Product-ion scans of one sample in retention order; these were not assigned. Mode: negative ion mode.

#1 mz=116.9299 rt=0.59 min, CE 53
116.9300; 54 | 99.9269; 100 | 98.0903; 6 | 73.0297; 29

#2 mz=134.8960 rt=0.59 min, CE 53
134.8962; 100 | 99.9269; 79 | 92.0262; 54 | 91.9897; 12 | 78.0634; 10 | 65.0145; 22

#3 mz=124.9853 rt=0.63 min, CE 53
116.5048; 5 | 111.7310; 4 | 96.9613; 19 | 95.3056; 5 | 90.9204; 4 | 85.7096; 4 | 61.9883; 100

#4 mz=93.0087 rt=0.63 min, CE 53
93.0104; 100 | 73.9267; 27 | 65.9985; 40 | 65.0146; 91 | 64.0069; 45 | 57.9421; 24

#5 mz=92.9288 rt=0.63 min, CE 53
92.9289; 60 | 65.9986; 41 | 65.0146; 100 | 51.0575; 26

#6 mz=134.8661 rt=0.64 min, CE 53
134.8669; 100 | 99.9270; 44 | 92.0263; 29 | 91.9924; 9 | 85.9101; 7 | 66.0098; 7 | 65.0146; 14

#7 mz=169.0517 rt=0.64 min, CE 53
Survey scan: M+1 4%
91.9910; 100 | 85.0303; 95 | 84.1036; 57 | 83.0144; 73 | 64.8893; 51

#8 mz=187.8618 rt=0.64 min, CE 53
181.9884; 13 | 159.8799; 31 | 141.8694; 59 | 61.9883; 100 | 60.9750; 10

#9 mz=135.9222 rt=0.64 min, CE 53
84.7503; 7 | 75.5311; 7 | 65.9987; 7 | 63.8731; 7 | 61.9883; 100

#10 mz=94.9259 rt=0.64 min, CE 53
94.9259; 100 | 80.8394; 48 | 79.0877; 56 | 74.3999; 49 | 55.4595; 44

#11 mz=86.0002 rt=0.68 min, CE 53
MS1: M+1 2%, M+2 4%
86.0002; 100 | 56.9473; 6 | 54.6598; 5 | 52.2857; 5

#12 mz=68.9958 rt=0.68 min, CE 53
65.1520; 90 | 62.5704; 86 | 59.0258; 100 | 57.0544; 86 | 52.2595; 82

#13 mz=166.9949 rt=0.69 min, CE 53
153.4814; 25 | 90.8686; 20 | 86.3791; 21 | 72.9968; 21 | 68.9959; 100 | 68.2719; 17 | 68.1513; 25 | 60.8146; 21

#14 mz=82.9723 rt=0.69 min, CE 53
71.0906; 100 | 63.8899; 89

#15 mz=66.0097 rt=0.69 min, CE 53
66.0098; 100 | 53.9307; 2 | 52.5274; 2 | 52.3887; 2

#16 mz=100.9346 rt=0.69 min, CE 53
91.9911; 100 | 90.0922; 47 | 78.0218; 54 | 64.9647; 45

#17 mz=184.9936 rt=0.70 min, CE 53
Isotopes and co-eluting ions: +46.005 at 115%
175.5767; 25 | 91.9895; 33 | 84.3629; 23 | 68.9959; 100 | 61.1333; 19 | 55.8794; 23

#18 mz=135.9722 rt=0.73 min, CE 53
135.9726; 77 | 113.0774; 23 | 91.9909; 57 | 61.9884; 100

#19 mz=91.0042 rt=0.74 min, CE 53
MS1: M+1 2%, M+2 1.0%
73.6791; 100 | 56.8717; 90

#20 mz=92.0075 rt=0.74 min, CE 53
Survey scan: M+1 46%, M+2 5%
85.7819; 97 | 71.2894; 100 | 56.0529; 77

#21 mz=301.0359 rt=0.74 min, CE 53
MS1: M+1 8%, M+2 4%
301.0371; 56 | 229.0158; 64 | 209.0093; 76 | 189.0037; 12 | 150.9883; 33 | 141.0029; 22 | 136.9892; 22 | 134.9936; 80 | 130.9823; 37 | 108.9943; 43
106.9984; 25 | 99.9641; 9 | 98.9731; 10 | 96.9773; 100 | 94.9816; 15 | 91.9917; 10 | 84.8935; 8 | 82.9778; 11 | 80.9821; 24 | 79.9076; 9
78.9661; 98 | 76.9705; 41 | 62.9708; 38 | 61.0581; 8

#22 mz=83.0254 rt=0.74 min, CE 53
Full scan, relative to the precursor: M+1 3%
83.0256; 100 | 65.9748; 12 | 60.9199; 11 | 58.8933; 11

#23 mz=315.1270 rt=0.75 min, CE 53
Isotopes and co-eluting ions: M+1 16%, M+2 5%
315.1277; 13 | 220.1478; 7 | 205.1241; 7 | 148.0544; 11 | 96.9612; 40 | 95.9533; 100 | 91.9927; 3 | 91.9877; 2 | 80.9656; 5 | 79.9578; 74

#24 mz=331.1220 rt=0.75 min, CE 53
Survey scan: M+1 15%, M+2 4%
314.2764; 6 | 252.1690; 13 | 195.0376; 7 | 179.1045; 6 | 147.9048; 6 | 126.1147; 7 | 96.9611; 100 | 95.9534; 20 | 91.9959; 8 | 91.9896; 44
79.9578; 47

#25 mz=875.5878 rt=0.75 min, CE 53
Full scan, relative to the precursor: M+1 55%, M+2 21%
875.5920; 11 | 91.9907; 10 | 80.9657; 26 | 79.9578; 100

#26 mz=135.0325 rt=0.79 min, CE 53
135.0327; 44 | 127.9787; 13 | 99.9269; 100 | 92.0265; 45 | 81.0559; 13 | 65.0146; 15 | 64.8988; 10

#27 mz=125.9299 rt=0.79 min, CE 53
120.0674; 23 | 91.9903; 100 | 86.8637; 24 | 63.9448; 21 | 61.9259; 22

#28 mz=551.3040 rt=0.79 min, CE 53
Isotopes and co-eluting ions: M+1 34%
551.3038; 7 | 537.8792; 2 | 285.1101; 3 | 188.1485; 2 | 125.9757; 3 | 96.9611; 100 | 91.9926; 4 | 86.9383; 2 | 83.0805; 2 | 79.9578; 19

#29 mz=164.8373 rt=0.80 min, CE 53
163.1001; 40 | 118.7604; 39 | 91.9908; 100 | 82.7677; 35 | 76.7403; 38 | 76.4517; 33 | 66.8853; 38 | 65.3433; 34

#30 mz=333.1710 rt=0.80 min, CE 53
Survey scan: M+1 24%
319.9720; 48 | 151.8404; 46 | 96.9614; 57 | 91.9933; 98 | 91.9877; 100

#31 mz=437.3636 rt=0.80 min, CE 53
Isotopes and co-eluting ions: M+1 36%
229.5416; 71 | 215.4032; 76 | 213.7089; 73 | 212.3804; 63 | 187.7573; 72 | 108.6601; 58 | 91.9946; 99 | 91.9896; 100 | 82.1043; 73 | 77.5542; 55

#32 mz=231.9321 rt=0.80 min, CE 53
210.3798; 52 | 171.1777; 57 | 106.7996; 46 | 103.2836; 47 | 91.9910; 100 | 88.3566; 44 | 83.7142; 44 | 82.6740; 41 | 66.8534; 46

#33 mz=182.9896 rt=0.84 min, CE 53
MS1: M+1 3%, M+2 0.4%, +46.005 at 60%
112.9871; 24 | 68.9959; 100

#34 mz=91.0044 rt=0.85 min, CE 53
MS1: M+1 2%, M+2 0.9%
56.0436; 100

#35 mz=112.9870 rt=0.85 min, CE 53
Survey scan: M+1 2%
112.9873; 5 | 91.9922; 4 | 68.9958; 100

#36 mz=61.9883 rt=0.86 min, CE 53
61.9884; 100 | 59.9613; 1

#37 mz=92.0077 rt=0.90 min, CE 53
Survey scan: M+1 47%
66.8154; 94 | 56.2787; 90 | 51.9075; 77 | 51.3821; 100

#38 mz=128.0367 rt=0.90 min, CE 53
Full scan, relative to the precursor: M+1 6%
128.0370; 73 | 121.6231; 38 | 104.7626; 37 | 93.6369; 35 | 91.9921; 100 | 63.8972; 44 | 60.2495; 33

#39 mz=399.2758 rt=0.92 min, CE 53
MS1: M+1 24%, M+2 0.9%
277.3359; 50 | 199.8109; 44 | 178.8905; 42 | 140.9211; 43 | 96.9613; 67 | 91.9940; 100 | 91.9881; 93 | 79.9577; 58

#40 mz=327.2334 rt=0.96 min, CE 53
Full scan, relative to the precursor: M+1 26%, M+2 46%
261.7478; 23 | 195.0606; 23 | 91.9925; 100 | 91.9870; 41

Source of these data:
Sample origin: Mus musculus
Mass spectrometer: Thermo Q Exactive Orbitrap
Material: duodenum intestinal content
Treatment: vehicle (saline)
Time: 4 h after injection
Run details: chromatography: HILIC; Merck SeQuant ZIC-HILIC (150 x 2.1 mm, 5 µm); sample source: Intestinal content; treatment group: Vehicle
Title: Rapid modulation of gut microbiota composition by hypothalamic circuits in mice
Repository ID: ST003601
